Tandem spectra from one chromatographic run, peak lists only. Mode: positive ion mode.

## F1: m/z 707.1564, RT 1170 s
705.484[100]
639.486[48]
226.951[46]
640.499[43]
637.492[41]
158.968[39]
672.433[39]
566.881[39]
704.492[37]
161.976[34]
430.911[31]
310.318[30]
687.820[30]
686.928[29]

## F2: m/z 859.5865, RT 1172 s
441.296[100]
226.952[28]
442.301[21]
158.965[14]
217.106[12]
789.525[11]
329.023[10]
165.124[10]
451.375[10]
857.881[10]
469.935[10]
311.932[10]
717.915[10]
567.870[9]

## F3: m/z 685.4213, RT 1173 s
650.423[100]
650.913[89]
683.422[52]
178.102[34]
203.161[31]
683.347[31]
291.191[30]
597.779[30]
468.177[28]
635.510[28]
683.568[28]
280.227[27]
553.311[27]
343.128[27]

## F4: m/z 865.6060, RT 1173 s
226.948[100]
593.267[58]
442.299[54]
441.296[48]
265.960[47]
318.945[47]
122.010[45]
459.245[43]
443.301[43]
471.909[43]
861.496[42]
398.070[40]
718.819[40]
764.532[40]

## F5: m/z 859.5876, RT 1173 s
441.296[100]
442.299[29]
226.950[22]
430.916[13]
443.302[10]
315.150[9]
417.025[9]
372.181[8]
461.260[8]
583.897[8]
808.666[8]
540.241[8]
317.160[8]
556.854[8]

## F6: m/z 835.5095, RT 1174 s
173.078[100]
226.952[34]
702.861[16]
430.907[12]
770.863[10]
461.442[8]
642.519[8]
174.085[8]
102.053[7]
227.964[7]
531.395[7]
173.161[7]
57.070[7]
303.223[6]

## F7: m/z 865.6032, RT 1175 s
226.952[100]
441.294[96]
861.488[71]
109.099[47]
399.186[47]
542.241[47]
387.247[46]
509.155[45]
188.229[42]
270.975[42]
533.278[42]
233.167[41]
626.510[41]
442.293[40]

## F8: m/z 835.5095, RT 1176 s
173.078[100]
226.950[43]
566.889[12]
702.867[9]
174.079[9]
362.932[8]
441.294[8]
634.891[8]
498.905[6]
191.079[5]
669.941[5]
833.643[5]
131.168[4]
154.191[4]

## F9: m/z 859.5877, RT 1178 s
441.296[100]
442.297[22]
226.946[16]
443.291[13]
158.961[8]
568.309[8]
184.076[7]
447.411[7]
243.951[6]
319.125[6]
439.245[6]
530.536[6]
455.268[6]
720.864[6]

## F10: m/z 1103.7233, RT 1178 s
685.431[100]
686.438[45]
441.297[39]
1100.644[25]
687.438[20]
1103.715[17]
442.301[15]
1099.625[14]
1101.690[13]
383.437[12]
689.454[12]
430.920[12]
226.954[12]
200.959[11]

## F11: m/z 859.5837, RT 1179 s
441.297[100]
442.299[17]
226.953[13]
362.927[11]
158.960[10]
129.992[10]
430.906[9]
855.774[8]
584.885[7]
174.142[7]
207.046[7]
411.123[7]
301.679[6]
404.906[6]

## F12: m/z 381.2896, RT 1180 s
226.956[100]
198.953[72]
159.968[69]
290.175[68]
337.297[65]
327.194[64]
358.779[64]
361.415[64]
158.964[58]
196.208[58]
309.731[55]
379.196[55]
265.790[54]
351.148[54]

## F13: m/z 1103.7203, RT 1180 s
685.437[100]
686.439[83]
441.293[48]
226.949[20]
442.301[19]
362.917[17]
1100.660[11]
481.389[10]
746.053[10]
110.972[10]
1099.588[10]
128.036[9]
687.453[9]
864.092[9]

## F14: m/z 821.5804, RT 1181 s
381.288[100]
686.448[96]
158.964[88]
226.951[77]
725.478[60]
129.987[59]
393.163[59]
772.940[54]
466.893[51]
419.271[50]
253.125[49]
301.202[49]
685.443[49]
481.870[48]

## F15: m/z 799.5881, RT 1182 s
441.294[100]
136.113[89]
442.299[31]
226.948[28]
158.962[23]
137.121[17]
438.351[15]
381.292[14]
134.097[11]
136.068[10]
138.116[10]
471.090[9]
164.929[9]
584.869[8]

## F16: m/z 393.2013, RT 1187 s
209.144[100]
391.301[96]
311.264[92]
323.063[92]
344.234[90]
325.159[88]
365.890[88]
270.879[86]
236.773[84]
382.708[82]
391.252[74]
325.012[73]
346.046[71]
173.001[69]

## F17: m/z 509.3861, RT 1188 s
441.296[100]
226.958[31]
442.298[30]
439.154[25]
424.380[21]
184.898[20]
429.339[20]
205.188[20]
163.145[19]
326.877[19]
271.247[19]
465.367[19]
507.147[19]
175.157[18]

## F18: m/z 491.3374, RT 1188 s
488.835[100]
488.322[86]
449.304[52]
335.275[51]
182.051[47]
282.202[47]
315.258[46]
242.215[44]
135.113[43]
466.359[41]
253.143[40]
231.165[39]
222.978[38]
329.253[38]

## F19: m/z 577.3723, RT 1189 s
509.400[100]
510.400[51]
441.293[20]
439.141[20]
511.409[20]
540.350[19]
575.287[14]
575.528[13]
389.180[12]
575.420[12]
409.366[11]
243.954[11]
203.187[10]
575.354[10]

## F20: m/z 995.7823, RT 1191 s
509.396[100]
510.400[42]
511.401[18]
449.364[11]
506.443[9]
504.442[8]
226.946[7]
441.297[7]
409.379[7]
362.921[6]
430.916[6]
371.121[6]
351.872[5]
369.757[5]

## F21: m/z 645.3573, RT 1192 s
509.393[100]
158.962[42]
510.392[38]
511.395[20]
173.076[15]
641.490[12]
643.507[12]
121.096[9]
614.320[9]
149.134[9]
226.953[8]
604.366[8]
449.379[8]
447.868[8]

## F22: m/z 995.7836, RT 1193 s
509.395[100]
510.397[45]
511.399[9]
441.293[3]
226.947[3]
566.898[3]

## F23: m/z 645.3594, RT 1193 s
509.395[100]
510.398[50]
158.962[30]
645.365[26]
511.400[11]
467.378[10]
643.506[10]
577.399[9]
226.944[9]
149.135[8]
128.110[7]
512.413[7]
137.124[7]
217.192[7]

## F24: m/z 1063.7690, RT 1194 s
509.393[100]
577.380[84]
578.386[40]
510.390[26]
226.948[14]
1063.776[13]
511.403[13]
579.386[12]
702.867[9]
192.112[8]
525.367[8]
577.017[8]
322.975[7]
487.214[7]

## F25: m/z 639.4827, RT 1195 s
311.291[100]
636.134[95]
509.400[88]
283.267[85]
157.082[78]
637.481[76]
337.287[61]
637.113[57]
637.601[55]
636.357[54]
226.948[51]
637.154[48]
372.180[47]
637.441[47]

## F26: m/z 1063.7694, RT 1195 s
509.396[100]
577.382[98]
510.400[45]
578.387[31]
226.954[14]
579.393[10]
294.946[8]
532.358[8]
362.924[8]
399.215[7]
581.136[7]
398.311[6]
651.829[6]
511.409[6]

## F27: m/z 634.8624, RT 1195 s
633.151[100]
362.926[29]
158.964[26]
430.912[23]
226.951[19]
509.411[13]
498.902[11]
631.440[9]
616.220[8]
510.384[8]
618.426[7]
420.858[7]
632.452[7]
570.857[6]

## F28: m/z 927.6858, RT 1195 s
441.297[100]
261.129[43]
442.301[23]
509.395[20]
226.953[13]
262.135[12]
443.305[12]
510.400[11]
362.929[7]
430.922[6]
443.888[5]
515.896[5]
511.430[4]
927.694[4]

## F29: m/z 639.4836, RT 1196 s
509.396[100]
637.155[94]
636.150[90]
226.948[82]
283.262[75]
430.916[69]
617.630[67]
637.081[66]
637.484[64]
311.305[61]
288.879[58]
574.143[55]
569.297[54]
591.387[49]

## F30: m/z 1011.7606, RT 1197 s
525.370[100]
526.376[39]
527.375[15]
509.396[8]
226.950[8]
524.381[7]
510.406[6]
265.959[5]
528.368[5]
523.368[5]
430.922[4]
455.324[4]
525.110[4]
770.864[4]

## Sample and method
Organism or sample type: Peltigera hymenina (lichen)
MS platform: maXis
Sample: extract: 50:50 acetonitrile/water; method: UHPLC C18, Maxis Q-TOF, positive ESI; material: lichen surface scrape
Dataset: Peltigera sp Lichen Average Surface Scrape
Repository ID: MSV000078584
